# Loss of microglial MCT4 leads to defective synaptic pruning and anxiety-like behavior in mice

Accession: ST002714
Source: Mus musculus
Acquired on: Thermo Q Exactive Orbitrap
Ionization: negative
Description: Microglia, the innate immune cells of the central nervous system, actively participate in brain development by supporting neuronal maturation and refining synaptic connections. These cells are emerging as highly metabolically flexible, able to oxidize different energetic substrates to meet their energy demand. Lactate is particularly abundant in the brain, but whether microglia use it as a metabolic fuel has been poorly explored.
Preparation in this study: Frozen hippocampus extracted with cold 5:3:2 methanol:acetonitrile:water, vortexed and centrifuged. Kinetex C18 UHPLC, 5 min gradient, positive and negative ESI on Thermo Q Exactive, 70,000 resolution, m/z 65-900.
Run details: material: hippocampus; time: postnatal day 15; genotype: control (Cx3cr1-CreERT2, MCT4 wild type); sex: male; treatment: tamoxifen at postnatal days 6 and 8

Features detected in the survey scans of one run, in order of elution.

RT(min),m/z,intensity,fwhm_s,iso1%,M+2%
3.77,99.924,6.6e4,15,-,-
3.77,229.144,6.6e4,2,-,-
3.77,582.377,6.2e4,4,25,-
3.77,147.945,4.4e4,2,-,-
3.77,103.039,4.3e4,4,-,-
3.77,146.907,4.2e4,2,-,-
3.77,282.207,3.9e4,1,-,-
3.77,241.144,3.4e4,2,-,-
3.77,85.028,3.3e4,5,-,-
3.77,138.969,2.9e4,4,-,-
3.77,185.117,2.8e4,2,-,-
3.77,241.940,2.7e4,1,-,-
3.77,212.979,2.7e4,5,-,-
3.77,420.971,2.5e4,1,-,-
3.77,160.976,2.4e4,3,-,-
3.77,131.070,1.8e4,5,-,-
3.77,83.049,1.4e4,5,-,-
3.78,196.885,1.0e5,1,-,-
3.78,476.789,9.9e4,1,-,-
3.78,474.792,9.7e4,2,-,-
3.78,420.806,9.6e4,1,-,-
3.78,160.933,8.8e4,2,-,-
3.78,554.346,8.1e4,4,37,-
3.78,460.820,7.0e4,1,-,-
3.78,265.148,6.8e4,1,-,-
3.78,518.790,6.2e4,1,-,-
3.78,182.936,6.1e4,2,-,-
3.78,323.875,6.1e4,1,-,-
3.78,281.866,5.5e4,1,-,-
3.78,226.943,5.3e4,1,-,-
3.78,354.861,4.8e4,2,-,-
3.78,520.786,4.8e4,1,-,-
3.78,284.914,4.8e4,2,-,-
3.78,286.910,3.8e4,2,-,-
3.78,381.880,3.7e4,2,-,-
3.78,580.362,3.7e4,4,-,-
3.78,194.927,3.2e4,1,-,-
3.78,498.783,3.2e4,1,-,-
3.78,282.862,3.2e4,3,-,-
3.78,303.903,3.1e4,2,-,-
3.78,78.964,2.9e4,3,-,-
3.78,142.978,2.8e4,4,-,-
3.78,243.902,2.8e4,1,-,-
3.78,534.760,2.7e4,1,-,-
3.78,72.992,2.4e4,9,-,-
3.78,142.980,2.4e4,2,-,-
3.78,97.974,2.3e4,2,-,-
3.78,296.891,2.1e4,2,-,-
3.78,206.924,1.8e4,2,-,-
3.78,171.019,1.6e4,9,-,-
3.78,341.108,1.3e4,8,-,-
3.78,394.820,1.0e5,2,27,33
3.78,156.942,9.8e4,5,-,-
3.78,294.895,8.8e4,3,-,-
3.78,452.278,8.7e4,4,-,-
3.78,99.970,8.0e4,3,-,-
3.78,164.888,7.1e4,5,-,-
3.78,73.028,6.7e4,25,-,-
3.78,150.888,6.0e4,4,-,-
3.78,516.793,6.0e4,2,-,-
3.78,171.138,5.7e4,2,-,-
3.78,255.196,5.5e4,1,-,-
3.78,298.933,5.4e4,3,-,-
3.78,204.928,5.1e4,2,-,-
3.78,161.888,4.8e4,4,-,-
3.78,156.000,4.7e4,29,-,-
3.78,144.976,4.7e4,4,-,-
3.78,177.948,4.6e4,5,-,-
3.78,204.903,4.5e4,28,-,-
3.78,301.907,4.1e4,3,-,-
3.78,552.770,4.0e4,1,-,-
3.78,100.967,4.0e4,3,-,-
3.78,458.824,4.0e4,2,-,-
3.78,162.887,3.9e4,5,-,-
3.78,166.890,3.8e4,2,-,-
3.78,158.889,3.6e4,3,-,-
3.78,224.947,3.5e4,2,-,-
3.78,319.918,3.1e4,3,-,-
3.78,329.288,2.9e4,2,-,-
3.78,472.797,2.9e4,3,-,-
3.78,296.882,2.8e4,3,-,-
3.78,156.004,2.6e4,5,-,-
3.78,261.913,2.5e4,1,-,-
3.78,274.888,2.4e4,3,-,-
3.78,291.903,2.1e4,3,-,-
3.78,354.061,2.1e4,5,-,-
3.78,259.917,1.9e4,3,-,-
3.78,152.885,1.9e4,3,-,-
3.78,302.051,1.7e4,4,-,-
3.78,550.774,1.6e4,3,-,-
3.78,138.930,1.5e4,3,-,-
3.78,299.911,1.4e4,4,-,-
3.78,282.919,1.4e4,3,-,-
3.79,237.915,6.0e4,3,-,-
3.79,434.825,5.8e4,5,-,-
3.79,514.797,4.8e4,3,-,-
3.79,296.937,4.7e4,3,-,-
3.79,256.922,3.9e4,3,-,-
3.79,320.062,3.8e4,9,-,-
3.79,390.829,3.5e4,3,-,-
3.79,202.902,3.5e4,4,-,-
3.79,317.922,2.7e4,4,-,-
3.79,293.899,2.3e4,3,-,-
3.79,143.914,2.0e4,3,-,-
3.79,344.921,1.9e4,4,-,-
3.80,372.862,8.3e4,6,27,89
3.80,202.945,3.2e4,5,-,-
3.80,269.212,2.3e4,2,-,-
3.80,160.888,2.2e4,20,-,-
3.80,185.154,2.0e4,2,-,-
3.80,206.905,1.9e4,14,-,-
3.80,512.801,1.6e4,4,-,-
3.80,301.095,1.4e4,8,-,-
3.80,215.009,4.2e4,7,-,-
3.80,146.023,2.9e4,24,-,-
3.80,201.903,2.4e4,34,-,-
3.80,173.008,1.1e4,9,-,-
3.81,176.894,2.5e4,9,-,-
3.81,112.050,1.4e4,11,-,-
3.82,199.169,6.0e4,2,-,-
3.82,234.819,5.4e4,9,-,-
3.82,132.922,5.0e4,7,-,-
3.82,118.898,4.9e4,5,-,-
3.82,432.829,4.8e4,6,36,-
3.82,241.074,4.3e4,12,-,-
3.82,138.018,3.2e4,2,-,-
3.82,452.835,3.1e4,7,-,-
3.82,138.979,3.1e4,8,-,-
3.82,478.293,3.0e4,4,-,-
3.82,221.066,2.9e4,10,-,-
3.82,602.346,2.8e4,2,-,-
3.82,325.184,2.2e4,3,-,-
3.82,454.831,1.5e4,6,-,-
3.82,171.047,1.1e4,8,-,-
3.82,186.899,1.1e4,7,-,-
3.82,604.325,1.1e4,2,-,-
3.82,77.968,1.0e4,11,-,-
3.82,104.034,8.2e3,7,-,-
3.82,114.939,7.9e3,2,-,-
3.82,236.870,6.1e4,48,-,-
3.82,312.856,3.6e4,7,-,-
3.82,297.243,3.2e4,2,-,-
3.82,310.855,3.0e4,6,-,-
3.82,306.857,2.3e4,7,-,-
3.82,208.934,1.8e4,5,-,-
3.82,308.855,1.7e4,4,-,-
3.82,314.858,1.5e4,5,-,-
3.82,311.856,1.3e4,6,-,-
3.83,239.871,6.3e4,49,-,-
3.83,116.924,2.9e4,7,-,-
3.83,100.984,2.7e4,8,-,-
3.83,350.861,1.8e4,9,-,-
3.83,222.120,1.5e4,14,-,-
3.83,282.252,1.1e4,7,-,-
3.83,151.039,1.0e4,8,-,-
3.83,146.027,9.2e3,7,-,-
3.83,254.960,8.8e3,8,-,-
3.84,234.872,9.7e4,48,-,-
3.84,242.872,6.4e4,48,-,-
3.84,275.878,4.3e4,8,-,-
3.84,450.839,3.6e4,8,34,-
3.84,430.833,3.4e4,6,43,-
3.84,309.856,2.4e4,6,-,-
3.84,225.185,1.8e4,2,-,-
3.84,177.902,1.4e4,9,-,-
3.84,232.952,9.9e3,6,-,-
3.84,235.871,7.4e3,5,-,-
3.84,240.076,4.0e4,13,-,-
3.84,213.185,1.6e4,4,-,-
3.84,112.954,9.6e3,9,-,-
3.85,236.816,1.9e4,8,-,-
3.85,125.899,1.9e4,2,-,-
3.85,154.927,9.9e3,10,-,-
3.86,255.900,1.8e4,6,-,-
3.86,174.936,9.8e3,8,-,-
3.86,261.025,8.0e3,11,-,-
3.86,178.883,4.7e4,10,-,-
3.86,199.850,2.7e4,15,-,-
3.86,252.924,1.4e4,9,-,-
3.86,453.835,1.3e4,7,-,-
3.86,142.981,9.2e3,8,-,-
3.86,66.016,9.1e3,8,-,-
3.86,260.818,7.5e3,12,-,-
3.86,335.797,6.9e3,2,-,-
3.86,134.903,6.5e3,2,-,-
3.87,375.804,1.4e4,4,-,-
3.87,318.777,1.4e4,8,-,-
3.87,234.913,1.3e4,5,-,-
3.87,110.984,1.1e4,11,-,-
3.87,314.838,1.0e4,10,-,-
3.87,359.843,9.4e3,2,-,-
3.87,125.927,7.7e3,4,-,-
3.87,306.940,7.6e3,8,-,-
3.87,130.956,7.4e3,13,-,-
3.88,332.877,1.5e4,7,-,-
3.88,80.973,9.3e3,13,-,-
3.88,395.756,8.3e3,9,-,-
3.88,446.964,8.2e3,7,-,-
3.88,297.827,3.7e4,10,-,-
3.88,303.083,2.3e4,11,-,-
